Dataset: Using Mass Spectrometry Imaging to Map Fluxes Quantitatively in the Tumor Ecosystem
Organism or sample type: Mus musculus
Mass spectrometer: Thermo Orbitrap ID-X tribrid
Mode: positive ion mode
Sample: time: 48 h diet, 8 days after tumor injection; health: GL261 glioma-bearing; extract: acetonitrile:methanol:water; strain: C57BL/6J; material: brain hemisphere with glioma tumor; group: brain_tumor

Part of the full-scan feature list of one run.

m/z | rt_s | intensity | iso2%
111.055 | 819 | 4.7e3 | -
598.683 | 819 | 4.5e3 | -
438.724 | 819 | 4.4e3 | -
234.872 | 819 | 4.4e3 | -
476.744 | 819 | 4.1e3 | -
105.045 | 819 | 4.0e3 | -
516.698 | 819 | 3.9e3 | -
612.690 | 819 | 3.7e3 | -
550.690 | 819 | 3.7e3 | -
408.742 | 819 | 3.3e3 | -
578.698 | 819 | 3.2e3 | -
424.715 | 819 | 2.9e3 | -
290.839 | 821 | 7.8e4 | -
328.795 | 821 | 4.4e4 | -
178.871 | 821 | 2.6e4 | -
366.751 | 821 | 1.8e4 | -
212.092 | 821 | 1.5e4 | -
330.793 | 821 | 1.3e4 | -
466.707 | 821 | 9.3e3 | -
312.862 | 821 | 8.4e3 | -
422.717 | 821 | 5.5e3 | -
178.869 | 821 | 5.4e3 | -
454.698 | 821 | 3.9e3 | -
176.869 | 821 | 3.4e3 | -
616.654 | 821 | 3.3e3 | -
666.620 | 821 | 3.1e3 | -
552.656 | 821 | 2.9e3 | -
388.774 | 821 | 2.8e3 | -
92.036 | 823 | 1.3e4 | -
229.047 | 823 | 8.7e3 | -
428.751 | 823 | 7.2e3 | -
566.663 | 823 | 5.2e3 | -
468.705 | 823 | 4.3e3 | -
179.035 | 823 | 3.8e3 | -
151.061 | 823 | 3.2e3 | -
130.159 | 825 | 9.6e3 | -
542.715 | 825 | 6.2e3 | -
350.818 | 825 | 4.8e3 | -
139.123 | 825 | 3.8e3 | -
96.044 | 825 | 3.2e3 | -
161.050 | 825 | 3.1e3 | -
99.055 | 825 | 3.1e3 | -
544.713 | 825 | 3.1e3 | -
158.961 | 827 | 6.6e4 | -
250.051 | 827 | 2.1e4 | 10
504.759 | 827 | 8.9e3 | -
178.975 | 827 | 8.2e3 | -
450.733 | 827 | 5.7e3 | -
123.080 | 827 | 3.9e3 | -
564.696 | 827 | 3.5e3 | -
146.165 | 827 | 3.4e3 | -
466.803 | 829 | 1.4e4 | -
526.741 | 829 | 6.5e3 | -
95.060 | 829 | 4.1e3 | -
350.806 | 829 | 3.6e3 | -
130.086 | 829 | 3.6e3 | -
468.801 | 829 | 3.3e3 | -
102.055 | 829 | 3.2e3 | -
428.847 | 831 | 2.0e4 | -
488.785 | 831 | 1.1e4 | -
104.071 | 831 | 9.4e3 | -
277.972 | 831 | 6.2e3 | -
105.954 | 831 | 4.9e3 | -
84.044 | 831 | 3.5e3 | -
214.924 | 831 | 3.1e3 | -
548.723 | 831 | 3.0e3 | -
122.096 | 833 | 5.8e4 | -
214.927 | 833 | 3.5e4 | -
212.092 | 833 | 3.0e4 | -
450.829 | 833 | 2.2e4 | -
296.847 | 833 | 2.2e4 | -
130.159 | 833 | 1.4e4 | -
472.811 | 833 | 1.3e4 | -
114.091 | 833 | 8.7e3 | -
141.051 | 833 | 8.3e3 | -
112.050 | 833 | 7.6e3 | -
510.767 | 833 | 7.0e3 | -
318.829 | 833 | 6.2e3 | -
86.060 | 833 | 5.3e3 | -
604.811 | 833 | 5.2e3 | -
492.785 | 833 | 5.1e3 | -
128.953 | 833 | 4.9e3 | -
470.803 | 833 | 4.8e3 | -
125.071 | 833 | 3.5e3 | -
173.477 | 835 | 5.2e4 | -
412.873 | 835 | 5.1e4 | -
193.998 | 835 | 5.1e4 | -
259.966 | 835 | 3.4e4 | -
258.891 | 835 | 2.1e4 | -
434.855 | 835 | 1.9e4 | -
588.837 | 835 | 1.6e4 | -
296.876 | 835 | 1.4e4 | -
456.837 | 835 | 1.4e4 | -
292.904 | 835 | 1.3e4 | -
648.775 | 835 | 1.2e4 | -
436.831 | 835 | 1.2e4 | -
612.782 | 835 | 1.2e4 | -
414.849 | 835 | 1.1e4 | -
610.819 | 835 | 1.1e4 | -
198.950 | 835 | 1.1e4 | -
315.933 | 835 | 1.0e4 | -
296.888 | 835 | 1.0e4 | -
390.891 | 835 | 1.0e4 | -
352.927 | 835 | 9.9e3 | -
566.855 | 835 | 9.9e3 | -
116.071 | 835 | 8.7e3 | -
131.118 | 835 | 8.5e3 | -
72.081 | 835 | 8.5e3 | -
234.077 | 835 | 8.5e3 | -
103.956 | 835 | 8.4e3 | -
454.829 | 835 | 8.3e3 | -
312.850 | 835 | 8.2e3 | -
100.024 | 835 | 7.9e3 | -
452.805 | 835 | 7.7e3 | -
318.870 | 835 | 7.6e3 | -
115.087 | 835 | 7.3e3 | -
195.123 | 835 | 7.2e3 | -
83.060 | 835 | 7.2e3 | -
274.894 | 835 | 7.2e3 | -
143.039 | 835 | 6.9e3 | -
86.096 | 835 | 6.9e3 | -
100.076 | 835 | 6.8e3 | -
626.793 | 835 | 6.8e3 | -
154.123 | 835 | 6.6e3 | -
123.040 | 835 | 6.6e3 | -
93.040 | 835 | 6.5e3 | -
118.065 | 835 | 6.4e3 | -
432.847 | 835 | 6.4e3 | -
126.055 | 835 | 6.4e3 | -
156.077 | 835 | 6.3e3 | -
159.113 | 835 | 6.2e3 | -
132.102 | 835 | 6.1e3 | -
147.113 | 835 | 5.8e3 | -
128.071 | 835 | 5.8e3 | -
170.118 | 835 | 5.5e3 | -
456.827 | 835 | 5.5e3 | -
118.086 | 835 | 5.5e3 | -
632.801 | 835 | 5.0e3 | -
476.811 | 835 | 5.0e3 | -
132.065 | 835 | 4.7e3 | -
144.066 | 835 | 4.2e3 | -
764.801 | 837 | 4.9e3 | -
130.159 | 839 | 1.4e4 | -
179.061 | 839 | 9.8e3 | -
158.154 | 839 | 7.8e3 | -
141.051 | 839 | 7.7e3 | -
280.873 | 839 | 7.4e3 | -
190.107 | 839 | 7.2e3 | -
89.060 | 839 | 5.1e3 | -
139.018 | 839 | 4.1e3 | -
113.071 | 839 | 3.9e3 | -
590.801 | 839 | 3.7e3 | -
259.975 | 839 | 3.2e3 | -
104.037 | 839 | 3.0e3 | -
137.046 | 839 | 2.9e3 | -
123.055 | 841 | 4.7e4 | -
98.984 | 841 | 3.4e4 | -
88.112 | 841 | 1.2e4 | -
128.954 | 841 | 9.8e3 | -
103.075 | 841 | 5.8e3 | -
161.050 | 841 | 5.8e3 | -
102.055 | 841 | 4.7e3 | -
116.002 | 841 | 4.3e3 | -
173.081 | 841 | 3.8e3 | -
110.071 | 841 | 3.7e3 | -
164.067 | 841 | 3.7e3 | -
151.096 | 841 | 3.2e3 | -
105.055 | 841 | 3.1e3 | -
352.928 | 843 | 1.4e4 | -
120.024 | 843 | 5.6e3 | -
281.948 | 843 | 3.6e3 | -
278.980 | 843 | 3.4e3 | -
137.050 | 843 | 2.9e3 | -
84.044 | 845 | 4.6e3 | -
130.050 | 845 | 3.4e3 | -
235.966 | 849 | 3.6e4 | -
236.950 | 849 | 2.3e4 | -
161.050 | 849 | 7.9e3 | -
190.107 | 849 | 7.5e3 | -
299.959 | 849 | 7.4e3 | -
202.925 | 849 | 6.8e3 | -
80.049 | 849 | 6.4e3 | -
116.002 | 849 | 5.3e3 | -
83.060 | 849 | 5.1e3 | -
102.055 | 849 | 4.4e3 | -
105.055 | 849 | 3.6e3 | -
152.071 | 849 | 3.2e3 | -
236.934 | 849 | 3.1e3 | -
74.060 | 849 | 3.0e3 | -
137.046 | 849 | 2.9e3 | -
179.061 | 851 | 1.4e4 | -
112.051 | 851 | 8.6e3 | -
86.060 | 851 | 5.3e3 | -
116.071 | 851 | 5.3e3 | -
113.071 | 851 | 4.6e3 | -
173.081 | 851 | 4.5e3 | -
86.096 | 851 | 4.5e3 | -
110.071 | 851 | 3.9e3 | -
151.096 | 851 | 3.7e3 | -
126.091 | 851 | 3.0e3 | -
198.001 | 851 | 2.8e3 | -
212.092 | 853 | 3.7e4 | -
352.928 | 853 | 1.5e4 | -
220.932 | 853 | 6.8e3 | -
141.051 | 855 | 7.7e3 | -
191.091 | 855 | 6.0e3 | -
158.154 | 855 | 5.5e3 | -
159.061 | 855 | 5.5e3 | -
95.060 | 855 | 5.1e3 | -
134.012 | 855 | 4.1e3 | -
146.980 | 857 | 5.1e4 | -
83.060 | 857 | 5.8e3 | -
176.967 | 859 | 3.5e4 | -
120.024 | 859 | 6.7e3 | -
157.029 | 859 | 6.5e3 | -
163.133 | 859 | 5.3e3 | -
99.055 | 859 | 5.1e3 | -
123.080 | 859 | 4.7e3 | -
130.086 | 859 | 3.9e3 | -
113.107 | 859 | 3.7e3 | -
152.057 | 859 | 3.0e3 | -
280.993 | 859 | 2.8e3 | -
74.096 | 861 | 5.4e4 | -
87.044 | 861 | 1.2e4 | -
112.051 | 861 | 1.0e4 | -
114.091 | 861 | 7.9e3 | -
130.967 | 861 | 6.7e3 | -
88.076 | 861 | 5.8e3 | -
97.991 | 861 | 3.9e3 | -
138.034 | 861 | 2.8e3 | -
212.092 | 863 | 3.9e4 | -
86.060 | 863 | 7.7e3 | -
190.107 | 863 | 7.2e3 | -
116.071 | 863 | 6.3e3 | -
103.075 | 863 | 6.1e3 | -
72.081 | 863 | 5.2e3 | -
126.055 | 863 | 4.5e3 | -
170.118 | 863 | 4.0e3 | -
171.149 | 863 | 3.8e3 | -
102.055 | 863 | 3.7e3 | -
132.965 | 863 | 3.5e3 | -
118.086 | 863 | 3.4e3 | -
114.055 | 863 | 2.9e3 | -
213.073 | 865 | 7.3e3 | -
84.044 | 865 | 4.6e3 | -
124.059 | 865 | 3.0e3 | -
239.135 | 869 | 3.5e3 | -
750.805 | 869 | 3.3e3 | -
112.051 | 870 | 1.0e4 | -
91.029 | 870 | 9.0e3 | -
131.118 | 870 | 7.3e3 | -
161.050 | 870 | 6.7e3 | -
83.060 | 870 | 5.0e3 | -
96.044 | 870 | 4.2e3 | -
195.123 | 870 | 3.6e3 | -
100.024 | 870 | 3.4e3 | -
72.081 | 872 | 5.5e3 | -
89.060 | 872 | 5.3e3 | -
143.040 | 872 | 4.8e3 | -
130.159 | 874 | 1.1e4 | -
130.966 | 874 | 5.9e3 | -
88.076 | 874 | 5.8e3 | -
132.965 | 874 | 4.3e3 | -
113.107 | 874 | 3.3e3 | -
114.055 | 874 | 3.0e3 | -
141.051 | 876 | 8.3e3 | -
103.956 | 876 | 8.3e3 | -
80.049 | 876 | 7.1e3 | -
159.061 | 876 | 5.6e3 | -
157.028 | 876 | 5.5e3 | -
220.932 | 876 | 5.5e3 | -
95.060 | 876 | 5.0e3 | -
126.055 | 876 | 5.0e3 | -
123.080 | 876 | 4.9e3 | -
206.154 | 876 | 4.5e3 | -
125.071 | 876 | 4.3e3 | -
144.066 | 876 | 3.9e3 | -
103.075 | 878 | 6.5e3 | -
132.102 | 878 | 5.7e3 | -
139.123 | 878 | 3.8e3 | -
91.054 | 878 | 3.2e3 | -
74.060 | 878 | 3.0e3 | -
270.148 | 882 | 9.5e3 | -
137.050 | 882 | 4.2e3 | -
90.055 | 882 | 3.0e3 | -
110.060 | 882 | 2.8e3 | -
122.096 | 884 | 6.0e4 | -
177.975 | 884 | 9.7e3 | -
141.051 | 884 | 9.6e3 | -
161.050 | 884 | 8.9e3 | -
114.091 | 884 | 8.7e3 | -
100.076 | 884 | 7.5e3 | -
128.953 | 884 | 6.3e3 | -
95.060 | 884 | 5.0e3 | -
114.055 | 884 | 4.6e3 | -
139.018 | 884 | 4.3e3 | -
143.040 | 884 | 4.1e3 | -
86.096 | 884 | 4.0e3 | -
84.044 | 884 | 4.0e3 | -
97.991 | 884 | 3.8e3 | -
105.055 | 884 | 3.8e3 | -
176.968 | 886 | 3.7e4 | -
103.956 | 886 | 9.1e3 | -
123.040 | 886 | 5.6e3 | -
213.095 | 886 | 4.1e3 | -
134.012 | 886 | 3.7e3 | -
214.099 | 886 | 3.6e3 | -
376.893 | 888 | 2.3e4 | -
147.113 | 888 | 4.0e3 | -
130.086 | 888 | 3.6e3 | -
130.159 | 890 | 1.1e4 | -
102.055 | 890 | 5.1e3 | -
124.059 | 890 | 4.8e3 | -
612.824 | 890 | 4.2e3 | -
91.054 | 890 | 4.1e3 | -
152.082 | 890 | 3.0e3 | -
122.096 | 892 | 6.9e4 | -
121.966 | 892 | 6.2e4 | -
121.086 | 892 | 1.0e4 | -
130.967 | 892 | 8.2e3 | -
131.118 | 892 | 8.0e3 | -
86.060 | 892 | 6.3e3 | -
72.081 | 892 | 6.2e3 | -
202.925 | 892 | 5.2e3 | -
164.067 | 892 | 4.5e3 | -
111.055 | 892 | 4.4e3 | -
96.044 | 892 | 4.4e3 | -
105.954 | 892 | 4.1e3 | -
130.050 | 892 | 4.0e3 | -
171.149 | 892 | 3.7e3 | -
132.077 | 892 | 3.7e3 | -
159.113 | 892 | 3.7e3 | -
74.060 | 892 | 3.4e3 | -
155.070 | 892 | 3.2e3 | -
257.978 | 894 | 1.9e4 | -
574.839 | 894 | 1.1e4 | -
726.845 | 894 | 1.0e4 | -
596.821 | 894 | 7.1e3 | -
120.024 | 894 | 6.9e3 | -
550.868 | 894 | 5.8e3 | -
126.055 | 894 | 5.0e3 | -
173.081 | 894 | 4.7e3 | -
770.809 | 894 | 4.4e3 | -
100.024 | 894 | 4.3e3 | -
134.012 | 894 | 4.1e3 | -
212.092 | 896 | 5.7e4 | -
550.881 | 896 | 3.3e4 | -
528.899 | 896 | 2.4e4 | -
552.845 | 896 | 1.8e4 | -
552.858 | 896 | 1.4e4 | -
393.920 | 896 | 1.1e4 | -
277.972 | 896 | 8.8e3 | -
158.154 | 896 | 6.7e3 | -
144.984 | 896 | 5.8e3 | -
236.934 | 896 | 4.7e3 | -
728.822 | 896 | 4.4e3 | -
176.963 | 896 | 3.1e3 | -
398.875 | 898 | 1.9e4 | -
121.965 | 898 | 1.5e4 | -
123.054 | 898 | 1.1e4 | -
239.967 | 898 | 7.1e3 | -
193.995 | 898 | 7.0e3 | -
704.863 | 898 | 6.8e3 | -
235.963 | 898 | 3.8e3 | -
435.930 | 898 | 3.6e3 | -
794.754 | 898 | 3.4e3 | -
122.096 | 900 | 7.4e4 | -
193.998 | 900 | 4.6e4 | -
122.095 | 900 | 1.6e4 | -
141.051 | 900 | 9.9e3 | -
114.091 | 900 | 8.6e3 | -
86.060 | 900 | 6.9e3 | -
80.049 | 900 | 6.6e3 | -
89.060 | 900 | 5.6e3 | -
132.102 | 900 | 5.2e3 | -
206.154 | 900 | 4.4e3 | -
139.123 | 900 | 4.3e3 | -
125.071 | 900 | 3.9e3 | -
164.067 | 900 | 3.5e3 | -
100.112 | 900 | 3.0e3 | -
125.107 | 900 | 3.0e3 | -
74.096 | 902 | 6.7e4 | -
190.107 | 902 | 1.0e4 | -
103.956 | 902 | 1.0e4 | -
161.050 | 902 | 7.5e3 | -
83.060 | 902 | 6.8e3 | -
113.071 | 902 | 5.0e3 | -
113.107 | 902 | 4.8e3 | -
139.018 | 902 | 4.1e3 | -
171.149 | 902 | 3.5e3 | -
115.087 | 902 | 3.5e3 | -
158.154 | 904 | 6.1e3 | -
188.070 | 904 | 4.8e3 | -
95.060 | 906 | 5.7e3 | -
99.055 | 906 | 5.1e3 | -
123.080 | 906 | 5.0e3 | -
96.044 | 906 | 4.2e3 | -
125.071 | 906 | 3.9e3 | -
122.096 | 908 | 7.2e4 | -
352.928 | 908 | 1.6e4 | -
